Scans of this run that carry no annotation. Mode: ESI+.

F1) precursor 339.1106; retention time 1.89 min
(337.1030,1000), (105.0325,317), (163.0748,198), (169.0172,114), (131.0005,105)
(149.0099,83), (167.0219,57), (149.0551,54)

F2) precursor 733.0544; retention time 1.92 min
(622.0303,1000), (377.0183,482), (167.0261,288), (149.0125,237), (131.0011,222)
(623.0314,220), (602.0246,98), (644.0142,96), (397.0324,86), (387.0361,84)

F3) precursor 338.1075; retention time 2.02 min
(338.1071,1000), (149.0123,958), (169.0187,631), (131.0002,487), (151.0074,487)
(247.0481,275), (167.0188,268), (215.0259,258)

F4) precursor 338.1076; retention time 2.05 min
(338.1087,1000), (149.0114,835), (131.0004,553), (169.0182,480), (151.0062,343)
(215.0208,299), (167.0205,254)

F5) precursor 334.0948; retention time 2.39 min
(149.0596,1000), (105.0337,288), (150.0628,112)

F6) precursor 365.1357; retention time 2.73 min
(313.1900,1000), (365.1356,361), (178.1227,354), (204.1369,153), (314.1931,146)
(86.0964,108), (91.0555,91), (95.0489,89), (195.1470,82), (110.0596,60)
(221.1617,54), (98.0966,50), (136.0752,46), (148.0733,44), (84.0823,43)

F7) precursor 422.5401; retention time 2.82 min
(149.0138,1000), (131.0008,939), (167.0237,924), (180.9890,653), (149.0609,351)
(285.0670,351), (86.0985,324), (152.9973,305)

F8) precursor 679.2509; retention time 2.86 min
(365.1359,1000), (337.1055,467), (366.1393,175), (338.1050,77)

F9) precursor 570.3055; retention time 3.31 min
(213.1230,1000), (245.0951,207), (214.1278,140), (217.1008,134), (249.1134,92)
(116.0711,83), (146.0633,61), (246.0973,41)

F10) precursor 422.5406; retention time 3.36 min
(131.0017,1000), (149.0112,680), (180.9902,424), (167.0221,423), (215.0228,216)
(116.9855,155), (162.9793,138), (165.1026,138)

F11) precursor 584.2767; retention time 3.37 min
(267.1565,1000), (213.1227,278), (268.1604,199), (337.1056,107), (214.1284,51)

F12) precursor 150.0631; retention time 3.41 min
(105.0347,1000), (95.0495,335), (77.0407,314), (106.0376,79)

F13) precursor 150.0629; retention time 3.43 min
(105.0349,1000), (95.0505,324), (77.0401,291), (106.0373,79)

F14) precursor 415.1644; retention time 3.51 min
(263.0798,1000), (245.0693,968), (227.0588,328), (246.0735,96), (264.0837,77)
(209.0473,69), (415.1644,67), (281.0909,65)

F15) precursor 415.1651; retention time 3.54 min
(263.0803,1000), (245.0693,914), (227.0594,309), (264.0815,116), (246.0729,85)
(281.0910,81), (209.0473,76), (265.0849,60), (149.0617,52), (228.0630,46)

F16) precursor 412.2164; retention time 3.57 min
(412.2171,1000), (314.2468,947), (213.1627,330), (157.1011,320), (332.2573,296)
(239.1788,281), (315.2520,197), (279.2117,195), (145.1015,193), (147.1164,185)
(256.2080,176), (159.1161,168), (297.2202,159), (183.1167,150), (253.1953,141)
(185.1315,137), (227.1781,134), (255.2089,108), (133.0989,86), (131.0843,83)
(311.1339,81), (197.1309,79)

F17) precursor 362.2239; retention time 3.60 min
(163.0748,1000), (105.0341,743), (164.0791,165), (106.0373,110), (95.0846,45)
(215.0249,44), (273.1198,43)

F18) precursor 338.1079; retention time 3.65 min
(338.1054,1000), (149.0117,474), (131.0001,344), (105.0343,242), (200.1055,240)
(167.0227,238), (151.0106,187), (321.2127,181), (168.9991,179), (215.0170,163)
(169.0193,161)

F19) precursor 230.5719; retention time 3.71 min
(105.0344,1000), (215.0227,603), (149.0600,506), (197.0123,453), (179.0019,269)
(95.0496,123), (160.9906,89), (150.0642,86), (106.0375,77), (163.0274,69)
(77.0401,64), (216.0233,40)

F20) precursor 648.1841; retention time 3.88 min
(337.1047,1000), (333.0632,371), (338.1091,140), (334.0660,53)

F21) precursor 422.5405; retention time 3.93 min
(149.0123,1000), (131.0021,851), (167.0229,368), (180.9892,356), (98.9757,230)
(328.2350,209), (180.9708,177), (285.0578,177)

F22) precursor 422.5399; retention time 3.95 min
(149.0128,1000), (328.2310,729), (131.0022,686), (346.2391,406), (105.0341,271)
(167.0227,267), (162.9792,253), (415.9739,219), (180.9898,203), (152.9919,196)

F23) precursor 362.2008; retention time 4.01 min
(163.0762,1000), (105.0339,877), (164.0802,141), (107.0862,116), (106.0359,90)
(135.0805,80), (149.0621,78), (109.1023,74), (121.1003,62), (163.1461,57)
(261.1064,51), (95.0507,49), (205.1616,45), (215.0229,44), (149.0974,43)
(197.0114,43), (153.0911,41)

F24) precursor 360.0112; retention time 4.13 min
(163.0751,1000), (105.0337,917), (164.0767,133), (95.0517,58), (106.0374,52)
(167.0713,42)

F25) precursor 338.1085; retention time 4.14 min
(338.1087,1000), (131.0016,549), (149.0108,360), (167.0218,222), (215.0239,213)
(151.0101,208), (130.0658,189), (285.0642,173), (105.0355,172), (84.0811,169)
(169.0192,142), (149.0624,121)

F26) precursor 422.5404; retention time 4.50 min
(149.0130,1000), (131.0015,814), (180.9891,768), (167.0223,631), (353.2456,347)
(255.2156,323), (152.9962,316), (371.2549,316), (393.9787,312), (159.1158,295)
(212.0712,281), (149.0588,274)

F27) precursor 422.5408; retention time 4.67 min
(149.0131,1000), (131.0020,995), (152.9946,414), (125.0956,374), (217.1428,290)
(167.0219,280), (162.9797,269), (215.0224,242), (98.9740,234), (171.1035,226)
(189.1121,223), (180.9893,210), (331.9517,210), (393.9691,207)

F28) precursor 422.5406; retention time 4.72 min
(131.0013,1000), (149.0130,919), (167.0222,598), (180.9884,502), (98.9757,178)
(125.0973,162)

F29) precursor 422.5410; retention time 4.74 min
(149.0129,1000), (167.0250,824), (131.0005,737), (180.9898,641), (98.9765,289)
(119.0002,268), (152.9950,235), (162.9796,204), (395.9650,188), (393.9684,183)
(420.2455,178)

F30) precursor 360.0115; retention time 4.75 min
(163.0753,1000), (105.0343,854), (164.0788,127), (106.0374,67), (149.0584,53)
(95.0887,45)

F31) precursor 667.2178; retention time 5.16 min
(353.1004,1000), (337.1056,559), (622.0298,184), (354.1043,128), (338.1095,97)
(623.0300,61)

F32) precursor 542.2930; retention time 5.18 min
(162.1130,1000), (337.1064,319), (483.2172,116), (163.1167,115), (105.0342,61)
(381.1857,59), (540.3766,57), (539.3439,51), (339.1736,49)

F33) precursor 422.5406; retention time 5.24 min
(131.0023,1000), (149.0142,577), (167.0229,484), (180.9895,261), (215.0262,178)
(420.2499,170), (247.0898,148), (377.0265,145), (100.9933,139), (98.9754,125)
(105.0342,124), (413.9780,124), (331.9552,117)

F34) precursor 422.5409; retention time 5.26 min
(149.0118,1000), (167.0223,648), (131.0029,479), (180.9885,299), (105.0326,255)
(152.9931,243), (393.9721,180), (420.2496,165)

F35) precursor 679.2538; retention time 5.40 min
(365.1376,1000), (337.1053,569), (366.1399,219), (246.9798,127), (338.1100,108)
(228.9700,44)

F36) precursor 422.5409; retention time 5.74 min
(131.0016,1000), (149.0132,891), (167.0251,415), (415.9664,134), (180.9899,133)
(112.9906,120), (245.0728,120)

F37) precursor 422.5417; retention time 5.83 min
(149.0134,1000), (131.0021,990), (167.0251,387), (180.9902,229), (331.9538,148)
(263.0780,139), (116.9833,135), (393.9723,132), (119.0090,123), (162.9793,121)
(285.2481,120), (197.0090,114)

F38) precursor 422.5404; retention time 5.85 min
(149.0132,1000), (131.0018,830), (167.0225,650), (285.2462,532), (180.9910,484)
(152.9973,282), (162.9803,241), (105.0359,207), (393.9711,193), (285.0732,182)

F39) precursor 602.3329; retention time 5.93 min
(299.2599,1000), (188.0920,419), (518.2915,324), (300.2633,276), (152.0716,172)
(519.2901,141), (500.2840,117), (122.0603,82), (170.0826,76), (189.0988,72)
(566.3142,71), (365.1390,70), (206.0992,59), (548.2975,55), (140.0732,54)
(220.0378,53), (407.0585,52), (294.0753,52), (337.1036,45), (501.2794,42)

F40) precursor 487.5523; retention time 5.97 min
(334.0981,1000), (149.0600,437), (105.0351,272), (475.1096,232), (215.0232,140)
(285.0659,123), (246.9801,93), (371.0779,86), (389.0922,81), (476.1151,74)
(197.0128,73), (335.1017,68), (179.0031,66), (267.0549,62)

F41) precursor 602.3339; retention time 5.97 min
(299.2581,1000), (188.0928,385), (518.2883,377), (152.0714,197), (407.0569,181)
(300.2625,169), (149.0604,139), (337.1041,130), (334.1005,114), (294.0776,108)
(220.0368,93), (206.1038,79), (329.0905,71), (409.0599,68), (548.3016,68)
(355.1035,66), (500.2723,65), (140.0734,63), (170.0812,61), (285.0602,56)
(373.0734,54), (435.0677,53)

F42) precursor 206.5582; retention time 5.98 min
(105.0353,1000), (197.0125,859), (179.0030,484), (95.0497,318), (160.9888,148)
(150.9852,124), (106.0371,95), (77.0408,90), (117.0013,78), (180.0085,46)
(184.0089,44)

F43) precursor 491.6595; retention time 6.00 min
(334.0982,1000), (149.0604,624), (105.0344,384), (475.1096,290), (335.1011,133)
(371.0827,133), (215.0236,113), (389.0927,97), (285.0661,94), (476.1125,85)
(197.0130,71), (150.0639,68), (267.0552,60)

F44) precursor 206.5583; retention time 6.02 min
(105.0352,1000), (197.0123,847), (179.0029,511), (77.0399,225), (160.9920,169)
(95.0492,145), (106.0453,80), (150.9853,78), (117.0003,60), (168.9942,44)

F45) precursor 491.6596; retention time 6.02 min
(334.0985,1000), (149.0605,659), (105.0344,414), (475.1096,297), (371.0826,134)
(335.1013,132), (215.0236,112), (285.0661,101), (389.0927,98), (476.1125,85)
(197.0134,75), (267.0554,68), (150.0636,63), (179.0023,41)

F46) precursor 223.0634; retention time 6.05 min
(215.0239,1000), (105.0347,911), (197.0125,690), (95.0496,279), (160.9924,257)
(179.0016,244), (77.0410,148), (149.0119,102), (198.0185,87), (119.0034,70)
(106.0472,60), (150.9839,58), (131.0018,50)

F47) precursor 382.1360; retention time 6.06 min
(382.1361,1000), (149.0607,444), (105.0333,226), (215.0243,223), (197.0127,199)
(267.0572,128), (334.0976,125), (179.0041,109), (150.0641,96), (233.0315,92)
(133.0644,80), (106.0380,77)

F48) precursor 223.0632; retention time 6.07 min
(215.0241,1000), (105.0355,707), (197.0136,618), (179.0029,336), (95.0504,317)
(160.9921,196), (131.0039,113), (77.0400,97), (163.0293,96), (116.9993,64)
(149.0129,63), (106.0364,53)

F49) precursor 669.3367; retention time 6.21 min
(373.2281,1000), (337.1062,901), (391.2368,331), (355.2201,245), (338.1115,151)
(669.3315,139), (374.2306,124), (392.2484,121), (622.0344,108), (371.2120,79)
(233.0779,75), (353.0894,50), (247.0843,48), (353.2031,45), (623.0362,45)

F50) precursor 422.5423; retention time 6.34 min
(131.0037,1000), (149.0145,875), (167.0240,572), (180.9904,457), (162.9745,225)
(152.9969,223), (285.0656,200)

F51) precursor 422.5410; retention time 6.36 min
(131.0017,1000), (149.0126,919), (152.9941,436), (167.0212,417), (180.9942,191)
(105.0364,177), (252.2669,177), (415.9806,177)

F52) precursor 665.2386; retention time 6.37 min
(351.1219,1000), (337.1068,854), (352.1270,187), (338.1129,138), (622.0326,96)
(371.2149,48), (337.2802,42)

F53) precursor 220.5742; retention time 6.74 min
(215.0237,1000), (105.0350,948), (197.0137,649), (179.0022,366), (160.9937,197)
(95.0501,187), (150.9847,154), (168.9971,123), (77.0405,116), (106.0389,52)
(212.9853,50), (217.0205,43), (198.0169,42), (117.0047,40)

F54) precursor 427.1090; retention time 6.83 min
(337.2073,1000), (355.2169,326), (424.3471,259), (105.0358,247), (319.1936,216)
(215.0260,207), (338.2113,201), (85.0280,152), (425.3475,138), (427.1100,113)
(399.1162,109), (163.0769,92), (197.0128,82), (419.1826,75), (356.2299,74)
(338.1646,53)

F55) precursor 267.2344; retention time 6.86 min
(267.2333,1000), (215.0257,122), (197.0146,86), (105.0350,62), (167.0268,51)
(225.1814,48)

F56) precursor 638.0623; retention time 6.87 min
(337.2070,1000), (355.2175,385), (133.0861,288), (338.2097,192), (319.1980,189)
(177.1127,188), (337.1073,147), (247.2060,144), (144.0798,121), (451.2328,115)
(166.0908,101), (121.0656,98), (165.0921,96), (373.2295,89), (407.2078,89)
(89.0610,88), (356.2198,79), (495.2622,75), (291.2366,73), (363.1783,71)
(343.2233,54), (635.3735,45)

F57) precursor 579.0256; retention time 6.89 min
(133.0866,1000), (89.0616,841), (177.1128,603), (121.0659,578), (144.0776,530)
(247.2064,510), (407.2034,490), (451.2303,423), (495.2614,370), (291.2326,333)
(452.2371,221), (363.1809,218), (539.2845,204), (166.0912,201), (85.1038,199)
(165.0932,195), (147.0806,176), (124.0811,172), (408.2108,164), (419.2262,155)
(577.3707,138)

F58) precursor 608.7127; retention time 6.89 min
(605.4274,1000), (133.0871,768), (177.1137,611), (247.2070,576), (451.2325,445)
(606.4378,427), (89.0607,395), (291.2375,362), (407.2059,351), (144.0788,330)
(166.0897,322), (121.0653,267), (337.2059,258), (188.1050,256), (566.0035,241)
(495.2591,221), (337.1098,212), (571.6609,203), (210.1167,188), (292.2410,166)
(221.1398,165), (539.2853,164)

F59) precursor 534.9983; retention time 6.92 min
(89.0609,1000), (133.0868,851), (407.2086,538), (247.2086,476), (177.1143,471)
(121.0647,401), (451.2287,388), (495.2641,359), (363.1811,326), (144.0765,313)
(291.2324,261), (251.0822,257), (124.0824,256), (147.0806,255), (337.2043,235)
(452.2353,206), (166.0928,187), (215.0247,178)

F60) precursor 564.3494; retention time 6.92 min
(561.4023,1000), (133.0869,548), (562.4048,437), (89.0620,262), (407.2104,258)
(247.2044,243), (451.2325,228), (177.1118,221), (121.0656,219), (144.0770,197)
(221.1392,164), (561.4926,158), (291.2353,146), (147.0818,144), (495.2536,133)
(149.0612,105), (166.0942,97), (248.2105,93), (85.1040,90), (165.0907,90)

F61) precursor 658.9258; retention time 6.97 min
(133.0873,1000), (247.2090,609), (89.0615,526), (177.1147,422), (291.2357,355)
(144.0789,290), (121.0665,249), (451.2336,224), (188.1059,190), (407.2064,188)
(165.0909,185), (166.0916,173), (495.2605,171), (248.2120,168), (147.0823,131)
(221.1419,125), (87.0471,118), (124.0827,116), (102.0695,114), (146.0951,84)
(163.1148,82), (155.1000,81)

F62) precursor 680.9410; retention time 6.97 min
(365.1390,1000), (337.1078,502), (133.0874,209), (366.1413,202), (89.0618,136)
(247.2077,115), (177.1137,111), (291.2343,101), (144.0787,87), (338.1114,82)
(166.0915,58), (121.0661,57), (367.1461,50), (451.2327,50), (147.0820,48)
(407.2088,42)

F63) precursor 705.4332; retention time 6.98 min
(705.4314,1000), (365.1393,149), (133.0876,96), (702.4244,88), (177.1134,74)
(247.2073,67), (702.9283,49), (144.0781,48), (89.0606,46), (407.2073,38)
(166.0913,37), (407.0625,34), (291.2336,33), (121.0674,31), (248.2106,30)
(703.4281,30), (451.2324,28), (188.1058,28), (366.1417,25), (221.1402,25)
(102.0688,23), (210.1185,22)

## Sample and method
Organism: Homo sapiens
Mass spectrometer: maXis
Preparation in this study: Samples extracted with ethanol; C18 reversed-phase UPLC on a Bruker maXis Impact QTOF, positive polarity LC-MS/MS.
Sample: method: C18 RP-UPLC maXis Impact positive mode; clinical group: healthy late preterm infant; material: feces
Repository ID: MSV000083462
